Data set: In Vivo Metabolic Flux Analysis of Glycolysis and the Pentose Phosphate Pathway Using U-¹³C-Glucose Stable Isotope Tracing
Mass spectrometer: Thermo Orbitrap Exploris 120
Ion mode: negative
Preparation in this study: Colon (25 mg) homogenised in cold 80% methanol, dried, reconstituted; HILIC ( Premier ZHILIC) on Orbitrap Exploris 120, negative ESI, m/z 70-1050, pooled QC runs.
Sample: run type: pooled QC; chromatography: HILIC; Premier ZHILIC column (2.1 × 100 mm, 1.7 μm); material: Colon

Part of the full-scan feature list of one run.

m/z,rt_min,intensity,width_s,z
548.3451,1.20,4.2e4,4,-
482.9541,1.20,4.2e4,6,-
708.0425,1.20,3.9e4,4,-
541.0180,1.20,3.8e4,4,1
418.9941,1.20,3.5e4,5,-
644.2910,1.20,3.5e4,11,-
442.0509,1.20,3.2e4,6,-
590.1042,1.21,3.2e5,4,1
589.1056,1.21,3.1e5,4,-
533.1859,1.21,3.0e5,3,1
465.0310,1.21,1.3e5,5,1
847.3152,1.21,1.2e5,5,-
646.0235,1.21,8.0e4,4,-
650.1245,1.21,6.9e4,4,1
522.3281,1.21,6.3e4,5,1
706.0440,1.21,5.8e4,5,-
707.0432,1.21,5.1e4,4,-
540.8682,1.21,5.0e4,4,1
481.9552,1.21,4.7e4,5,-
648.0202,1.21,4.5e4,4,1
683.9967,1.21,4.0e4,3,-
789.0463,1.21,4.0e4,4,1
419.2457,1.21,3.9e4,8,-
440.9430,1.21,3.7e4,5,1
998.3898,1.21,3.7e4,3,1
645.0259,1.21,3.4e4,4,-
443.0494,1.21,3.1e4,6,-
562.2548,1.22,1.5e5,19,1
622.3069,1.22,1.1e5,27,-
498.9689,1.22,6.8e4,6,-
499.9671,1.22,6.3e4,6,-
617.1935,1.22,5.8e4,13,-
433.0376,1.22,5.6e4,8,-
625.2245,1.22,4.6e4,13,-
689.0309,1.22,4.2e4,4,1
394.9604,1.22,3.8e4,5,-
500.9654,1.22,3.6e4,6,-
870.2968,1.22,3.4e4,4,1
682.0005,1.22,3.2e4,4,-
506.2603,1.22,3.1e4,12,-
682.9984,1.22,3.1e4,4,-
570.2811,1.22,3.0e4,23,-
489.2831,1.23,1.2e5,11,1
464.0334,1.23,6.3e4,5,-
791.3159,1.23,4.9e4,5,1
904.2334,1.23,4.6e4,6,-
905.2319,1.23,4.6e4,6,-
429.1946,1.23,4.0e4,10,1
606.2900,1.23,3.8e4,16,1
469.2263,1.23,3.8e4,11,1
788.0472,1.23,3.1e4,5,-
507.2051,1.23,1.5e5,9,1
392.0109,1.23,8.3e4,7,1
554.2624,1.23,7.8e4,17,1
989.5049,1.23,3.2e4,10,-
663.2202,1.26,4.7e4,10,1
699.1533,1.26,3.5e4,11,1
815.5663,1.26,3.4e4,8,-
679.1932,1.26,3.3e4,7,-
757.1787,1.27,3.9e4,7,-
758.1763,1.28,4.8e4,8,1
466.8564,1.29,3.4e4,8,-
666.2443,1.29,3.3e4,6,1
620.2084,1.29,3.0e4,5,1
584.2402,1.29,1.6e5,7,1
503.2678,1.29,1.3e5,8,-
505.2565,1.29,1.0e5,10,-
429.2620,1.29,3.4e4,7,-
406.8894,1.29,3.3e4,7,-
447.9021,1.29,3.2e4,7,-
555.3174,1.30,1.2e5,3,1
583.2420,1.30,1.1e5,7,-
442.0044,1.35,1.1e5,3,1
476.9393,1.35,1.1e5,3,1
457.9778,1.35,7.1e4,3,1
474.9435,1.35,5.3e4,3,-
441.0069,1.35,4.5e4,3,-
535.9629,1.35,4.4e4,3,-
458.9281,1.35,4.3e4,4,-
398.9536,1.35,4.2e4,3,-
423.0303,1.35,3.4e4,3,-
437.9781,1.35,3.2e4,2,-
628.1377,1.35,3.2e4,12,-
434.1302,1.35,3.2e4,8,-
456.9798,1.35,3.0e4,2,-
845.0359,1.36,2.0e5,2,1
581.0068,1.36,1.7e5,3,-
844.0375,1.36,1.6e5,2,-
475.9414,1.36,1.3e5,3,-
708.2683,1.36,9.5e4,3,1
466.1463,1.36,8.4e4,2,-
673.3309,1.36,7.9e4,3,1
927.0392,1.36,7.4e4,2,1
536.9610,1.36,7.2e4,3,1
660.9884,1.36,6.8e4,2,-
908.0742,1.36,5.8e4,3,1
952.3386,1.36,5.7e4,2,1
661.9854,1.36,5.5e4,2,-
926.0424,1.36,5.5e4,2,-
764.4091,1.36,5.3e4,4,1
689.3054,1.36,5.3e4,3,1
720.0098,1.36,5.3e4,2,-
892.1004,1.36,5.1e4,2,1
721.0091,1.36,5.1e4,3,1
707.2686,1.36,5.0e4,3,-
863.2421,1.36,4.9e4,4,1
943.0123,1.36,4.5e4,2,1
659.9904,1.36,4.4e4,3,-
847.2679,1.36,4.2e4,3,-
843.0393,1.36,4.1e4,2,-
864.0285,1.36,4.1e4,2,-
602.0076,1.36,4.0e4,2,-
622.9488,1.36,4.0e4,3,1
639.9214,1.36,3.8e4,3,-
866.0225,1.36,3.5e4,2,-
407.0557,1.36,3.4e4,3,-
856.0281,1.36,3.3e4,2,-
685.0623,1.36,3.2e4,2,-
617.9812,1.36,3.2e4,2,-
905.0587,1.36,3.2e4,2,-
942.0145,1.36,3.0e4,2,-
787.1202,1.37,3.4e5,2,-
791.1389,1.37,2.7e5,2,1
825.2868,1.37,2.6e5,3,1
565.0330,1.37,2.5e5,3,-
809.1017,1.37,2.2e5,3,1
738.3941,1.37,2.0e5,4,1
824.2879,1.37,1.9e5,4,-
825.0754,1.37,1.8e5,3,-
826.0746,1.37,1.6e5,2,1
766.4253,1.37,1.5e5,4,1
775.1650,1.37,1.5e5,2,1
585.0995,1.37,1.4e5,3,1
607.0906,1.37,1.1e5,3,1
848.0564,1.37,1.1e5,2,1
537.2460,1.37,9.9e4,5,1
531.0801,1.37,9.5e4,3,1
496.2679,1.37,9.5e4,21,1
591.1166,1.37,8.9e4,2,1
600.9667,1.37,8.4e4,2,1
599.9687,1.37,8.2e4,3,-
502.0129,1.37,5.4e4,3,1
623.0636,1.37,4.5e4,2,-
753.1772,1.37,4.4e4,2,-
621.9504,1.37,4.3e4,3,-
637.9235,1.37,4.3e4,3,-
686.0610,1.37,4.0e4,2,-
569.1217,1.37,3.7e4,2,-
563.0419,1.37,3.5e4,2,-
813.1162,1.37,3.4e4,2,-
642.9758,1.37,3.2e4,2,-
981.0745,1.37,2.3e5,2,1
495.1172,1.37,2.3e5,4,1
980.0759,1.37,1.8e5,2,-
769.1508,1.37,1.4e5,2,1
807.1120,1.37,1.2e5,2,1
649.3368,1.37,8.9e4,5,1
806.3230,1.37,8.4e4,4,1
790.3497,1.37,7.9e4,5,1
569.2495,1.37,5.7e4,5,1
828.3039,1.37,5.4e4,3,-
638.9217,1.37,5.1e4,3,-
717.3503,1.37,4.8e4,4,-
812.3290,1.37,3.8e4,3,-
548.0586,1.37,3.6e4,2,-
613.2973,1.37,3.0e4,3,-
680.0874,1.38,2.7e5,2,1
702.0701,1.38,1.6e5,2,1
1003.0555,1.38,1.4e5,2,1
718.0441,1.38,1.4e5,2,1
962.1101,1.38,1.3e5,2,1
984.0918,1.38,1.3e5,2,-
737.0052,1.38,1.2e5,2,1
946.1362,1.38,1.1e5,2,1
797.0263,1.38,1.1e5,2,1
796.0278,1.38,1.0e5,2,-
1002.0581,1.38,9.8e4,2,-
583.2688,1.38,9.5e4,6,1
717.0449,1.38,9.4e4,2,-
961.1111,1.38,8.9e4,2,-
1019.0293,1.38,8.2e4,2,-
945.1390,1.38,7.8e4,2,-
968.1194,1.38,7.4e4,2,-
724.3780,1.38,7.0e4,5,1
844.3083,1.38,6.7e4,2,-
679.0893,1.38,5.6e4,2,-
494.1208,1.38,4.7e4,5,-
736.0080,1.38,4.4e4,2,-
493.9768,1.38,4.4e4,2,-
979.0757,1.38,4.3e4,2,-
555.2389,1.38,4.0e4,5,-
612.9785,1.38,3.6e4,2,-
722.3623,1.38,3.4e4,3,-
873.0444,1.39,2.5e5,2,1
872.0457,1.39,2.5e5,2,-
688.9954,1.39,1.6e5,2,1
701.0715,1.39,1.6e5,2,-
683.1063,1.39,1.5e5,3,1
838.1023,1.39,1.1e5,2,1
667.1339,1.39,9.1e4,2,-
